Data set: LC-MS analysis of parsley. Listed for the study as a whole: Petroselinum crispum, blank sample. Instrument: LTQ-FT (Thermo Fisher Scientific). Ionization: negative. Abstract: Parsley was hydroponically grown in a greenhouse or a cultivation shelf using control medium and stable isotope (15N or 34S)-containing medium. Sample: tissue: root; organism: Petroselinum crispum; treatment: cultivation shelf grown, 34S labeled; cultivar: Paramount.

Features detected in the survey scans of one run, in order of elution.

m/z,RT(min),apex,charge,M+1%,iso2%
665.1366,46.39,2.2e4,1,33,-
811.1942,46.39,2.0e4,1,42,-
387.0723,46.39,1.7e4,-,-,-
327.0346,46.42,4.9e4,1,18,-
657.2187,46.42,4.8e4,1,36,-
1069.3585,46.42,2.6e4,-,-,-
743.3236,46.42,1.9e4,2,70,-
655.2027,46.45,1.9e4,1,35,-
505.2292,46.45,1.4e4,-,-,-
963.3165,46.49,2.6e4,1,56,-
977.3225,46.49,2.6e4,1,48,-
721.1988,46.49,1.6e4,-,-,-
607.2974,46.49,1.2e4,-,-,-
701.2089,46.53,6.1e4,-,-,-
1251.3814,46.53,6.1e4,1,62,30
750.2253,46.53,2.4e4,1,40,-
552.7407,46.53,1.6e4,-,-,-
1375.4714,46.57,7.6e4,1,72,34
733.2349,46.57,4.2e4,1,33,-
981.2331,46.57,2.5e4,-,-,-
593.1374,46.57,2.4e4,-,-,-
816.2730,46.57,2.0e4,-,-,-
688.2159,46.57,1.8e4,-,-,-
821.2514,46.57,1.8e4,-,-,-
789.6283,46.57,1.6e4,-,-,-
1267.3746,46.57,1.4e4,1,103,-
502.4958,46.57,1.4e4,-,-,-
727.1726,46.60,5.5e4,1,29,-
719.2192,46.60,4.1e4,1,37,-
1295.3703,46.60,4.1e4,1,49,26
722.1932,46.60,3.5e4,1,26,-
614.1601,46.60,2.7e4,-,-,-
690.9273,46.60,2.5e4,-,-,-
1281.3357,46.60,2.1e4,-,-,-
345.4699,46.60,1.5e4,-,-,-
368.5009,46.60,1.5e4,-,-,-
1250.3095,46.60,1.4e4,1,63,-
973.2277,46.63,3.9e4,1,45,14
702.2121,46.63,2.4e4,-,-,-
687.2045,46.63,1.9e4,1,39,-
557.2245,46.63,1.7e4,-,-,-
1316.3566,46.63,1.6e4,1,63,-
1167.4546,46.67,2.8e4,1,67,-
983.2497,46.67,2.6e4,1,63,-
1383.3896,46.67,1.8e4,1,85,-
1207.3755,46.70,2.5e4,1,50,-
1043.3648,46.70,1.6e4,1,67,-
623.2556,46.70,1.6e4,-,-,-
982.2368,46.70,1.4e4,-,-,-
595.2976,46.70,1.4e4,-,-,-
1085.3748,46.70,1.3e4,-,-,-
589.1201,46.73,2.8e4,1,26,-
491.2135,46.76,2.8e4,-,-,-
379.0673,46.76,2.2e4,-,-,-
1107.2121,46.76,2.0e4,1,49,-
389.0880,46.79,1.5e4,-,-,-
581.1881,46.79,1.3e4,-,-,-
463.2551,46.82,5.7e4,1,19,-
883.3035,46.82,3.5e4,1,60,-
563.1985,46.82,2.4e4,1,34,-
513.0512,46.85,4.8e4,1,23,-
577.2872,46.85,2.2e4,1,37,-
489.1979,46.88,3.1e4,1,22,-
1029.2172,46.88,2.8e4,1,48,-
673.2139,46.88,2.6e4,1,32,-
683.2761,46.88,1.3e4,-,-,-
1263.3663,46.88,1.2e4,1,54,-
931.7180,46.92,2.5e4,-,-,-
614.1651,46.92,2.3e4,-,-,-
1163.2032,46.92,2.2e4,1,44,-
1323.3650,46.92,1.4e4,-,-,-
1337.3797,46.95,4.6e4,1,66,31
749.0670,46.95,2.9e4,1,30,-
649.1194,46.95,2.5e4,-,-,-
1067.3265,46.95,2.1e4,1,76,-
735.2144,46.95,2.0e4,-,-,-
1256.2960,46.95,1.8e4,2,99,-
545.1306,46.98,7.0e4,1,25,-
573.1831,46.98,3.9e4,-,-,-
1105.3063,46.98,1.9e4,1,56,-
920.2241,46.98,1.6e4,2,68,-
1099.3171,46.98,1.4e4,1,52,-
1213.2926,47.02,7.5e4,1,52,25
605.1384,47.02,3.3e4,1,35,-
649.1102,47.02,3.1e4,-,-,-
931.2167,47.02,3.0e4,1,53,-
1083.3226,47.02,2.8e4,1,59,-
129.8305,47.02,2.6e4,-,-,-
614.1438,47.02,1.9e4,-,-,-
1245.8052,47.02,1.8e4,2,80,-
690.9199,47.02,1.7e4,-,-,-
1297.3336,47.02,1.5e4,-,-,-
552.7299,47.02,1.5e4,-,-,-
1107.2860,47.06,5.0e4,1,61,-
1099.2232,47.06,3.5e4,1,64,-
1221.3714,47.06,2.1e4,1,51,-
481.1371,47.06,1.9e4,-,-,-
1005.2160,47.06,1.5e4,-,-,-
748.0583,47.06,1.3e4,-,-,-
593.1879,47.10,7.6e4,1,29,-
